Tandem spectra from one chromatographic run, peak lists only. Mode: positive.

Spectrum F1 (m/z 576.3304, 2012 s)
91.055|58; 115.052|22; 119.088|1000; 133.062|60; 263.129|66; 411.175|287; 531.261|574; 531.290|621

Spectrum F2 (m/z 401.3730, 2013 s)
93.071|22; 95.087|31; 97.104|24; 135.118|45; 149.136|30; 275.276|126; 293.283|147; 310.308|1000; 341.109|23; 356.307|46; 384.086|27; 401.374|40

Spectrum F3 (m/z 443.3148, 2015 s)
385.176|13; 398.219|109; 414.125|56; 443.319|1000

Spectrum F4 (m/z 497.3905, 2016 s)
57.074|88; 71.087|66; 129.057|44; 240.230|60; 256.263|125; 297.232|67; 497.386|1000

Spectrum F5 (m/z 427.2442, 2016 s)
83.054|19; 167.103|13; 225.227|31; 229.102|62; 301.129|54; 301.148|339; 319.294|55; 336.309|38; 427.239|1000

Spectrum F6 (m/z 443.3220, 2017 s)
102.124|375; 149.017|453; 323.211|667; 323.228|1000

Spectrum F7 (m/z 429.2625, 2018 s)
93.071|29; 97.102|39; 169.120|26; 301.156|52; 321.294|54; 321.316|89; 321.326|89; 338.339|1000; 371.174|77; 384.339|39

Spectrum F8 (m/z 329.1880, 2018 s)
55.054|38; 62.970|36; 80.975|155; 98.986|1000; 174.983|61; 229.104|52

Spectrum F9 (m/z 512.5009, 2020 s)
256.261|622; 274.268|89; 283.253|123; 283.268|202; 327.194|64; 512.495|1000

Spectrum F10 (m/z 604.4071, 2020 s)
80.949|343; 83.089|87; 101.061|445; 111.084|401; 185.085|389; 213.104|695; 213.122|417; 413.281|387; 441.302|910; 441.323|1000; 569.355|454; 569.378|454

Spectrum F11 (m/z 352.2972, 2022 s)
57.074|37; 64.985|100; 71.086|63; 71.090|84; 82.992|825; 83.084|68; 112.988|79; 113.134|92; 122.971|261; 138.999|117; 153.027|276; 173.081|33; 185.010|101; 199.022|665; 212.082|36; 279.102|249; 282.161|1000

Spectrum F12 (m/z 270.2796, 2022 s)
57.071|437; 71.089|366; 146.089|175; 147.083|88; 158.150|1000

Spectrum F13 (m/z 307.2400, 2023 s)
57.072|212; 64.979|149; 71.087|193; 80.946|40; 81.071|53; 82.990|1000; 98.979|44; 113.131|236; 149.024|235

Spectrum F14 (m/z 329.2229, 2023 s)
55.061|20; 67.057|22; 80.945|34; 80.975|92; 98.984|1000; 156.832|20; 174.991|66; 175.004|21; 176.994|68; 217.098|96; 329.227|167

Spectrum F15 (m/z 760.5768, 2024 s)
89.064|108; 133.088|119; 177.123|162; 207.029|28; 281.044|128; 283.050|64; 503.138|21; 504.079|64; 505.106|21; 547.299|67; 547.332|359; 547.367|208; 760.567|1000

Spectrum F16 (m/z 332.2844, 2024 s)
58.069|102; 65.041|179; 67.055|36; 85.103|41; 91.054|774; 98.987|221; 240.270|1000; 314.266|315

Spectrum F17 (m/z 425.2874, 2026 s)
365.197|66; 425.287|1000

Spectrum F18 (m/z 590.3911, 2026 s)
111.044|22; 185.080|114; 299.265|36; 331.133|115; 427.308|1000

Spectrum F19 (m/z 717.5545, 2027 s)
89.058|40; 177.113|46; 504.298|19; 504.322|115; 717.546|1000

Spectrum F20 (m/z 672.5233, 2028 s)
89.055|11; 89.062|47; 133.083|116; 177.114|102; 285.236|40; 309.180|31; 353.213|89; 459.254|13; 459.278|303; 459.294|114; 672.516|1000

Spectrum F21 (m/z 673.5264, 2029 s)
89.061|302; 133.089|477; 134.096|247; 177.109|497; 372.237|206; 459.276|1000; 459.301|86; 460.262|315; 460.290|915

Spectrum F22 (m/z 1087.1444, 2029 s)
69.031|28; 69.040|42; 155.073|181; 241.106|116; 242.113|26; 453.171|213; 517.242|114; 643.245|317; 969.390|156; 1018.959|213; 1087.150|1000

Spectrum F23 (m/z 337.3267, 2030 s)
59.055|84; 95.083|53; 95.094|35; 97.103|36; 109.104|265; 134.090|168; 163.149|185; 296.111|125; 337.322|1000

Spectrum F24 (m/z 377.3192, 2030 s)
149.027|34; 165.066|75; 227.115|23; 346.158|109; 347.162|371; 347.187|28; 362.190|1000

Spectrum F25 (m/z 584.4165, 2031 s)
89.061|96; 109.104|31; 133.087|238; 177.114|159; 265.172|36; 327.204|53; 371.231|1000; 584.423|36

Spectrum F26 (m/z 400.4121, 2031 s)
60.047|106; 89.056|32; 137.128|120; 355.115|516; 364.395|587; 382.388|1000; 382.416|134

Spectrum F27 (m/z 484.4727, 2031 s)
71.090|6; 88.078|15; 102.094|14; 227.206|44; 228.233|185; 246.237|6; 246.248|26; 255.230|157; 256.265|167; 274.275|22; 283.260|235; 284.292|58; 302.292|7; 302.311|11; 482.928|13; 484.470|1000

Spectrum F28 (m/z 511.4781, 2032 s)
57.074|224; 71.085|1000; 256.270|950; 282.246|498

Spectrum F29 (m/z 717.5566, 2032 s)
89.057|50; 133.086|36; 265.158|137; 503.277|24; 503.302|24; 504.316|165; 654.412|108; 717.561|1000

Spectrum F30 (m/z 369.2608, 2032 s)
368.427|73; 369.139|109; 369.229|720; 369.250|91; 369.267|182; 369.298|36; 369.393|109; 369.432|1000

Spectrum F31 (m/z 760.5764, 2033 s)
177.120|27; 281.063|23; 353.220|25; 356.059|166; 357.067|13; 416.047|14; 504.131|165; 505.091|30; 505.113|61; 547.329|142; 547.357|32; 760.579|1000

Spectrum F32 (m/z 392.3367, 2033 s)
122.032|90; 149.022|1000; 150.024|548; 167.031|105

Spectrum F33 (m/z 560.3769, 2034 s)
80.947|68; 185.076|136; 269.253|41; 285.266|42; 397.295|1000; 413.277|51; 413.311|51; 560.384|59

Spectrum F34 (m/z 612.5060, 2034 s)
73.048|143; 147.069|120; 207.028|74; 221.080|119; 221.091|236; 223.083|179; 267.001|562; 268.005|183; 268.999|193; 281.051|404; 282.050|174; 283.041|43; 283.052|178; 297.072|67; 327.964|70; 328.969|262; 355.073|827; 356.064|688; 357.048|224; 357.071|1000; 371.222|50; 373.102|100; 386.953|166; 400.972|155; 401.992|250; 402.970|281; 402.999|52; 417.036|53

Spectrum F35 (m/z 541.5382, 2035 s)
89.061|274; 90.065|29; 133.086|416; 134.084|70; 177.103|59; 177.118|203; 178.116|40; 256.272|48; 283.270|175; 312.302|26; 327.199|821; 328.204|1000; 396.372|118; 524.444|34; 541.540|432

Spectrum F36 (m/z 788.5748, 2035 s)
80.949|69; 255.232|524; 311.254|90; 788.585|1000

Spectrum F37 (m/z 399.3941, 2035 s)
69.071|426; 93.065|49; 111.044|54; 135.110|238; 175.021|68; 319.301|91; 381.301|1000

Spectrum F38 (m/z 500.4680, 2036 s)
227.205|177; 242.254|26; 255.234|840; 283.257|190; 283.270|302; 500.468|1000

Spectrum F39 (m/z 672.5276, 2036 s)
89.060|130; 133.089|142; 175.101|15; 177.115|169; 221.132|44; 221.153|44; 371.224|29; 459.261|215; 459.281|462; 672.534|1000

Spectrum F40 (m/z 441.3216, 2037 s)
57.075|289; 83.051|174; 95.086|217; 111.044|537; 119.080|104; 119.089|348; 230.247|870; 256.256|204; 256.263|956; 315.145|452; 357.107|481; 385.104|1000; 413.100|259

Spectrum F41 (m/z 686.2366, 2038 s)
73.048|100; 147.065|154; 207.030|207; 209.031|69; 221.081|384; 222.089|103; 266.998|211; 268.009|67; 268.996|78; 281.045|156; 282.048|106; 296.100|70; 341.019|769; 342.023|301; 343.019|734; 355.068|198; 356.075|277; 357.049|79; 357.071|238; 371.101|93; 400.968|148; 402.973|126; 429.091|481; 430.085|256; 431.090|1000; 447.100|172; 491.052|103; 651.531|138

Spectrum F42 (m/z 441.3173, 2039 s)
111.050|241; 212.230|1000

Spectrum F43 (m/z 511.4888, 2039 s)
256.260|31; 511.485|1000

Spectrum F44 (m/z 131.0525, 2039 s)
50.020|81; 51.025|123; 56.051|215; 57.938|44; 77.039|1000; 78.038|51; 78.046|51; 89.906|272

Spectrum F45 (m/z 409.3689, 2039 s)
57.072|49; 89.066|123; 133.089|375; 195.126|1000

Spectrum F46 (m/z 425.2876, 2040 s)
92.063|66; 113.972|74; 308.138|972; 365.174|132; 365.191|463; 383.191|542; 425.288|1000

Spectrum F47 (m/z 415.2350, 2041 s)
91.054|122; 104.062|25; 117.066|21; 119.087|528; 295.192|1000; 313.202|87; 351.213|55; 415.237|40

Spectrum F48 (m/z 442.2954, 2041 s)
163.112|627; 212.234|72; 285.147|1000; 369.196|284; 385.091|678; 386.107|582

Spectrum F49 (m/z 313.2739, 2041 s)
51.028|7; 55.058|44; 56.898|14; 57.036|106; 57.074|211; 67.057|42; 69.072|43; 71.088|103; 79.054|25; 81.072|59; 83.048|13; 83.084|47; 85.103|123; 89.065|31; 91.051|25; 93.073|9; 95.089|83; 109.098|20; 123.112|37; 137.136|11; 139.108|11; 149.022|29; 239.239|91; 257.251|155; 313.275|1000

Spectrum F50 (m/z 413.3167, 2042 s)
71.096|96; 101.039|229; 129.050|388; 157.070|1000

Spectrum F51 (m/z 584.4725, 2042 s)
89.062|193; 133.077|54; 133.089|107; 177.116|108; 283.187|26; 371.225|1000; 584.465|569

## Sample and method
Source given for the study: vinegar
Instrument: Agilent 5977B,  TripleTOF5600
Material: commercial vinegar
Dataset: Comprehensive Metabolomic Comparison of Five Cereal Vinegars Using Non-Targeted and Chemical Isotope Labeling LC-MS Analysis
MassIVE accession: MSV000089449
